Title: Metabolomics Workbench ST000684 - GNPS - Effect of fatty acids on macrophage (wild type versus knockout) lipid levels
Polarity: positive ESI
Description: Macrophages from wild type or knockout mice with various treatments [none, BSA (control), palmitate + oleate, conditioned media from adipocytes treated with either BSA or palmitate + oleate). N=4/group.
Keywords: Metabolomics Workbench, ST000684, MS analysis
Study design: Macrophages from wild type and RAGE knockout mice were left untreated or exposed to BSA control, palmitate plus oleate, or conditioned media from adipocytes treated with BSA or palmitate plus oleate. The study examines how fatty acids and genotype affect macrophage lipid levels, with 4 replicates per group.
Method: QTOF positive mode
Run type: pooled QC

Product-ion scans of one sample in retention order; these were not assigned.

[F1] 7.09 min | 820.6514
184.0728	53
761.5363	16
762.6036	100

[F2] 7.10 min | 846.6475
184.0730	13
788.6196	100
846.6558	39

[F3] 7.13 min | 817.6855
184.0729	21
465.3479	3
635.5457	1
759.5374	3
759.6391	24
799.6691	2
810.5972	1
817.6808	100

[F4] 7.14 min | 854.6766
184.0730	11
796.6228	100
854.6762	19

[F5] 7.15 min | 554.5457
264.2689	20
265.2730	32
266.2756	16
283.2823	5
518.5196	9
536.5317	100
554.5445	22

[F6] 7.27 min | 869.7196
184.0719	13
811.6679	100
869.7080	19

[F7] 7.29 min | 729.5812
307.2990	6
308.3028	4
337.2731	95
338.2770	100
339.2890	6
340.2926	6
392.2919	56
393.2960	55
460.2842	5
461.2858	7
587.5314	4
588.5424	59
711.5538	8

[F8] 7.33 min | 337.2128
59.0629	100
337.2137	54

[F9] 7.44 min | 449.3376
59.0624	53
162.9463	3
262.2560	2
410.3084	4
419.3114	15
419.8182	8
449.3376	100

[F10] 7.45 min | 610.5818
59.0625	4
311.2579	57
313.2724	6
339.2899	68
575.5003	100
576.5098	5
593.5138	16

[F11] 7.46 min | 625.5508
59.0624	17
327.2596	2
328.2650	1
492.4115	1
535.4867	1
549.5469	2
576.5437	1
590.5093	3
607.6029	2
608.5585	1
625.5441	100

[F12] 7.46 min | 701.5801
59.0645	12
184.0761	4
184.0866	1
337.2790	1
369.3486	7
456.3254	3
545.4567	2
603.5201	3
685.4480	2
701.5840	100

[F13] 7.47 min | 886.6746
184.0732	18
431.3876	8
439.2690	22
799.6729	100
828.6553	29
828.6952	5

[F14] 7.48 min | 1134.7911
264.2646	4
630.6106	29
648.6222	5
648.6488	5
810.6787	3
821.6237	3
821.6572	7
822.6488	6
838.6444	3
954.7276	10
972.7448	5
1116.7721	31
1116.8074	12
1134.8004	100

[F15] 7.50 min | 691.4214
301.1413	30
413.2649	100
691.4190	28

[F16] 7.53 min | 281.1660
122.0332	4
149.0220	55
150.0252	80
151.0279	100
205.0869	4
206.0890	7
207.0895	19
281.1631	23

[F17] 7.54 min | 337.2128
59.0626	100
337.2114	61

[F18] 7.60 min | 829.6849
184.0727	97
185.0752	8
282.2857	7
632.5939	7
649.6319	45
666.6418	15
667.6440	100
769.5156	13
769.5302	7
771.5936	6
811.6761	13
813.6449	5
823.6235	5
824.6628	11

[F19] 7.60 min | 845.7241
184.0722	18
787.6687	100
845.7239	17

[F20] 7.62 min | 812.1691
184.0734	100
627.5749	15
629.5952	18
750.5811	24
752.5800	41
753.5932	63
776.5862	23
777.6042	16
787.6712	70
788.6777	72
794.6550	18
809.6489	94
810.6541	99
812.1630	30

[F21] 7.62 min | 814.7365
124.9992	5
184.0721	100
185.0753	36
796.6789	17
812.0858	7

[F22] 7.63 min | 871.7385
184.0726	15
813.6852	100
871.7379	16

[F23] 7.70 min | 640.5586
311.2971	8
339.2745	7
339.2923	6
340.2895	14
341.2849	6
342.3043	7
603.5300	12
605.5387	100
622.6301	7
623.3099	8
623.5578	8
640.5593	44

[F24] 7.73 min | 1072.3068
281.0504	11
355.0718	35
371.1006	40
429.0862	33
445.1273	25
503.1051	22
663.4584	24
664.4592	12
664.4873	8
665.4729	11
1037.2344	10
1037.3152	10
1037.3480	13
1072.3042	100

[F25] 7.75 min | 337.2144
59.0622	100
279.0990	6
337.2129	65

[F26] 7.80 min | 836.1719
652.5978	23
653.6033	49
776.5940	28
777.5974	100

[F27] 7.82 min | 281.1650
121.0287	4
149.0224	58
150.0255	75
151.0283	100
206.0894	6
207.0902	17
281.1654	19

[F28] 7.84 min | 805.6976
143.1546	1
184.0721	11
185.0756	5
186.0776	5
187.0801	1
413.2610	1
414.2718	1
622.4799	1
770.6290	1
787.6951	1
801.6770	1
801.7060	1
802.7043	1
805.6987	100

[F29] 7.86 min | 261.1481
98.9746	100
99.9794	31
140.0036	19
141.0001	6
141.0098	12
141.0362	12
159.0344	17
160.0345	18

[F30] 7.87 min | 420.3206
162.9454	17
171.1367	7
251.2548	4
252.9804	5
264.2683	11
281.0173	4
313.0043	7
325.0480	8
355.0844	3
385.3094	3
411.2990	10
411.3166	12
411.8162	19
420.3237	100

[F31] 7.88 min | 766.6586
236.2400	1
250.2524	1
264.2677	12
282.2721	1
574.5908	1
579.5449	1
581.5268	1
581.5518	1
586.5953	6
588.5887	1
588.6125	2
604.5981	2
764.2223	1
766.6532	100

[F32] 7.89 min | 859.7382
184.0721	15
801.6841	100
859.7340	23

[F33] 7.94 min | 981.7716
413.2660	100
591.4942	64
894.7014	4
921.6390	40

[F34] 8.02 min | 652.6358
59.0630	11
263.2368	8
355.2854	74
379.2864	46
381.2992	6
407.3150	18
435.3481	22
519.4375	12
547.4751	24
575.5061	26
617.5490	25
634.6131	9
635.5580	4
652.6275	100

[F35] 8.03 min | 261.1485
98.9756	100
98.9880	13
99.9745	18
140.0034	56
141.0058	42
159.0299	44
160.0052	17
160.0373	31
200.0200	25
201.1274	12
220.1118	20
244.1210	7

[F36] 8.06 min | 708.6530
88.0779	7
88.1125	59
429.2431	10
515.4641	6
602.5892	36
603.5865	15
604.5509	9
655.6089	7
659.5957	4
663.4439	35
691.5222	7
691.6465	5
691.6688	5
708.6552	100

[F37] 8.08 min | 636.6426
59.0627	7
252.2634	11
264.2670	51
282.2774	7
337.2678	10
339.2874	13
339.3086	6
600.6036	12
601.5220	65
603.5501	5
618.5960	26
618.6220	100
619.5240	9
619.6174	13

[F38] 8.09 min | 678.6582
59.0624	10
379.2829	20
381.2998	34
383.3120	7
407.3179	6
435.3510	4
489.4122	3
601.5151	17
601.5401	5
602.6100	4
643.6449	4
661.4542	7
661.5356	8
678.6544	100

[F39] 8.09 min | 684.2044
147.0652	1
207.0315	3
221.0846	5
266.9980	2
281.0493	3
295.1042	2
341.0191	16
355.0706	12
400.9848	2
429.0904	28
684.2039	100

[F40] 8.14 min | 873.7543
184.0731	14
815.7031	100
873.7538	21

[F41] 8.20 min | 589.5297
59.0627	16
221.1146	3
311.1878	1
311.2533	2
426.3181	2
554.3541	1
554.4575	1
554.4985	1
557.5049	2
557.5478	1
571.5578	2
572.4380	2
573.4032	1
589.5303	100

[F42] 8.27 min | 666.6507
59.0614	4
337.2699	5
369.3401	11
551.4964	3
631.5621	45
648.6293	14
649.5702	3
666.6408	100

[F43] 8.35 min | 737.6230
59.0615	7
88.1133	3
178.9941	2
370.3418	2
431.3012	2
432.2705	1
449.2857	2
579.5271	4
579.5438	6
619.5374	6
702.5747	24
720.5544	5
720.6732	2
737.6212	100

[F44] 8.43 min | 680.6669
59.0623	14
381.2985	15
383.3157	13
409.3316	3
463.3737	14
491.4069	5
495.2638	8
519.4382	8
551.3290	9
603.5307	4
604.6068	5
607.3879	13
663.4511	48
680.6632	100

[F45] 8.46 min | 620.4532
151.0748	16
177.0878	6
191.1065	6
204.0879	4
205.1214	7
415.3560	53
416.3639	4
602.6034	2
620.4502	100

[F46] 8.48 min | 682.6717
59.0626	13
369.3601	6
380.2801	5
383.3150	10
384.3195	16
385.3156	13
407.3139	6
408.3140	13
409.3221	12
577.5038	15
609.4025	11
665.4612	50
665.5701	6
682.6653	100

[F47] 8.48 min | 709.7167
88.1122	25
236.2358	2
264.2682	2
586.5828	1
604.5969	16
607.3760	1
622.4359	1
622.4634	1
622.6166	7
692.4683	1
707.4581	2
709.7195	100

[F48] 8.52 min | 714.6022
147.1186	4
161.1320	4
203.1789	4
367.3391	6
369.3517	84
663.5730	4
679.5818	4
714.6058	100

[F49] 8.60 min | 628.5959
327.2885	8
341.3028	7
355.2981	3
383.3167	4
411.3399	5
467.4087	4
593.5508	65
628.5942	100

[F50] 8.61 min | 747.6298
59.0629	8
282.2792	4
369.3434	5
369.3675	9
370.3505	18
630.6124	6
646.5944	5
646.6283	8
662.5333	7
662.5657	6
687.4037	5
687.5888	4
689.6204	7
747.6227	100

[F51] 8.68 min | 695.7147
59.0625	14
369.3524	6
580.5358	100
618.6207	8

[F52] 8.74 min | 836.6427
184.0754	3
361.2704	3
519.4454	7
521.4502	7
523.4729	5
545.4618	4
547.4735	3
573.4860	5
601.5140	7
777.5873	3
801.4410	2
801.6981	30
819.7100	2
836.6542	100

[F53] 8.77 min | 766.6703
86.0708	1
88.1130	13
102.1300	1
184.0728	1
308.2954	6
310.3087	1
359.2598	1
361.2694	4
581.5511	3
684.6249	1
706.5039	1
748.5172	1
749.5302	1
766.6736	100

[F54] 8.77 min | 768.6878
88.1117	12
89.1166	1
309.2949	1
310.3085	3
361.2678	3
467.3756	4
495.4127	2
579.5143	1
579.5457	4
627.5381	2
653.5729	1
719.6528	1
751.6333	2
768.6862	100

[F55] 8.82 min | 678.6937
59.0627	18
292.3041	8
293.3033	8
294.3049	6
369.3521	74
580.5329	45
642.6565	7
643.5616	47
643.6364	15
660.6584	100
661.4559	39
661.5889	9
661.6428	12
661.6701	11

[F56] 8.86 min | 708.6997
59.0625	18
409.3309	9
411.3464	24
435.3454	8
437.3634	4
463.3786	8
491.4076	14
519.4402	10
521.4551	2
547.4708	8
575.5035	9
603.5353	3
632.6337	7
708.6918	100

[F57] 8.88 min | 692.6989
59.0634	5
264.2679	5
301.1411	29
302.1449	19
413.2654	62
414.2707	100
415.2747	5
577.5267	7
632.6339	5
657.6465	5
674.6443	15
675.6729	5
692.7014	59

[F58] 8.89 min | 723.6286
59.0632	6
74.0967	17
264.2689	17
369.3535	6
370.3636	4
495.2670	6
607.3831	7
632.6340	100
650.6376	16
650.6611	11
663.4306	8
663.4656	16
706.5059	29
723.6270	70

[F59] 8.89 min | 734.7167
435.3460	13
437.3610	100
439.3762	25
463.3778	52
489.3951	13
491.4093	50
517.4276	56
519.4404	21
545.4557	56
547.4723	21
573.4926	55
615.6311	11
633.6355	38
717.6006	20

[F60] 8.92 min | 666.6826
59.0628	6
279.2869	4
337.2782	5
369.3471	29
551.4886	4
551.5104	11
575.5180	5
599.5854	6
631.5508	5
631.6290	5
648.6497	18
648.6790	12
649.6193	5
666.6842	100

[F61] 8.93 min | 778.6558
88.1125	5
221.0470	10
461.2893	4
467.4080	4
473.3277	13
549.4938	5
575.5012	21
577.5277	4
710.3802	6
710.4111	3
725.6060	5
743.6262	52
761.6354	6
778.6620	100

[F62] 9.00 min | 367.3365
88.1122	100
89.1157	34
367.3400	15

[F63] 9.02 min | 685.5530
317.2091	3
439.3792	8
440.3829	16
467.4108	13
468.4134	29
496.4472	1
685.5580	100

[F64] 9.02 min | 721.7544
59.0626	39
88.1121	28
337.2657	4
369.3533	13
370.3429	6
370.3590	16
397.2716	10
635.6595	6
653.6778	11
686.6115	21
686.6340	5
704.5882	6
704.6469	7
721.7594	100

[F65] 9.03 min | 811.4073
184.0732	5
492.4193	2
496.4359	2
524.4698	3
537.4524	2
538.4445	2
566.4838	4
693.3677	2
709.3807	34
794.6497	2
811.4065	100

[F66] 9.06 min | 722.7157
59.0623	18
369.3513	21
423.3490	6
425.3622	23
449.3611	9
463.3737	7
535.4830	4
547.4668	4
561.4861	6
575.5022	12
589.5236	4
687.6257	4
705.5867	4
722.7091	100

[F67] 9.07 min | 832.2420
221.0828	3
267.0000	2
281.0517	7
341.0197	4
355.0685	19
415.0427	2
429.0936	3
503.1044	3
520.4420	2
577.1299	2
649.5169	2
773.5080	3
815.6851	4
832.2398	100

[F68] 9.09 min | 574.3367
149.0217	48
205.0845	39
279.1584	100

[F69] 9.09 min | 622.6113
254.2865	4
268.3001	67
286.3123	12
311.2944	4
321.2808	13
325.3105	11
354.3740	26
604.6367	100
605.6169	10

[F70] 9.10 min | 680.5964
367.3341	12
369.3527	79
495.2680	18
551.3290	17
607.3896	25
645.5601	36
663.4545	100
680.5903	33

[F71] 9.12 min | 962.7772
599.5063	4
601.5208	32
623.5001	4
625.5201	10
645.4897	3
647.5036	3
927.7473	52
962.7772	100

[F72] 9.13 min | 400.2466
88.1127	100
311.2915	8
316.1754	4
340.3550	11
341.0780	6

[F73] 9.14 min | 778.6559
221.0474	14
369.3540	3
461.2968	3
473.3279	18
725.6113	9
743.6259	71
743.7318	4
761.6342	10
778.6641	100

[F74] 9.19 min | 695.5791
309.2401	14
327.2495	27
369.3519	45
580.5364	100

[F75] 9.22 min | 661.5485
264.2650	6
275.2050	6
292.3004	12
293.2125	27
293.3027	9
362.3615	4
369.3510	100
640.6290	7
643.6371	91
661.5552	59

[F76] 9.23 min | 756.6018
337.2418	18
397.2914	2
416.3133	2
696.5875	34
756.6086	100

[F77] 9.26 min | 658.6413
360.3508	15
640.6281	100
658.6443	14

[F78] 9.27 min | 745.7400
88.0769	4
88.1126	48
679.6129	4
680.6344	17
687.5702	100
688.5756	5
727.6268	5
727.6972	4
727.7254	4
745.7341	79

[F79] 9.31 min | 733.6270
69.0459	9
184.0714	2
282.2797	1
365.2064	4
369.3508	15
370.3533	13
673.6027	1
673.6553	1
698.5782	3
698.6058	5
701.6786	1
715.6126	11
716.5190	1
733.6226	100

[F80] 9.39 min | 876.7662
563.5045	9
575.5051	2
577.5024	17
579.4967	3
589.4899	3
589.5278	2
591.5069	5
603.5166	11
605.5333	2
617.5158	6
794.6169	2
859.6880	2
859.7466	6
876.7776	100

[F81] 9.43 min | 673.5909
161.1325	4
305.2481	8
367.3351	12
369.3502	84
673.5898	100

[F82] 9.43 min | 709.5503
243.2094	1
341.2089	8
367.3330	1
368.3407	3
369.3492	10
370.3561	12
673.6021	1
674.6002	15
692.6730	1
692.7140	1
709.5524	100

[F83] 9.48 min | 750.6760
88.1128	13
451.3808	5
453.3896	1
465.3934	2
477.3905	8
479.4098	4
493.4280	3
505.4213	2
521.4585	2
549.4875	22
563.5022	2
577.5169	3
591.5372	2
750.6710	100

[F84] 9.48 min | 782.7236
88.1129	16
184.0731	13
369.3511	1
495.4348	2
509.4216	3
523.4639	5
523.4852	2
551.5023	28
553.5184	2
579.5202	2
579.5439	2
723.4724	2
747.7173	1
782.7150	100

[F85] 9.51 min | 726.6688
88.1122	2
439.3763	5
453.3954	16
467.4072	26
481.4230	25
495.4440	4
509.4581	27
523.4618	2
537.4875	15
726.6635	100

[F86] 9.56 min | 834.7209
88.1119	35
521.4561	7
523.4724	13
547.4732	12
549.4846	29
561.4568	4
575.5016	100
577.5203	27
603.5344	50
817.6954	9

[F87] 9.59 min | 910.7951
575.5023	5
597.4868	4
599.5030	100
601.5185	84
611.4660	4
613.4834	7
623.5012	5
875.7173	5
893.7240	40

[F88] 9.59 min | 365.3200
88.1124	100
149.0244	7
157.0987	5
320.2886	18
365.3217	96

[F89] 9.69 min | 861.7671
549.4870	58
550.4895	100
551.4992	7
552.5083	13
575.4991	5
576.5050	8
577.5159	7
578.5237	18
602.5213	5
844.7081	35

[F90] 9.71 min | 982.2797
221.0824	2
281.0466	4
341.0139	3
355.0672	4
357.0589	2
429.0891	4
430.0943	3
431.0869	5
503.1052	3
504.1116	2
897.6782	5
897.7065	11
924.7489	3
982.2728	100

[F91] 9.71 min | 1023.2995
301.1415	6
745.6331	100
1023.2958	26
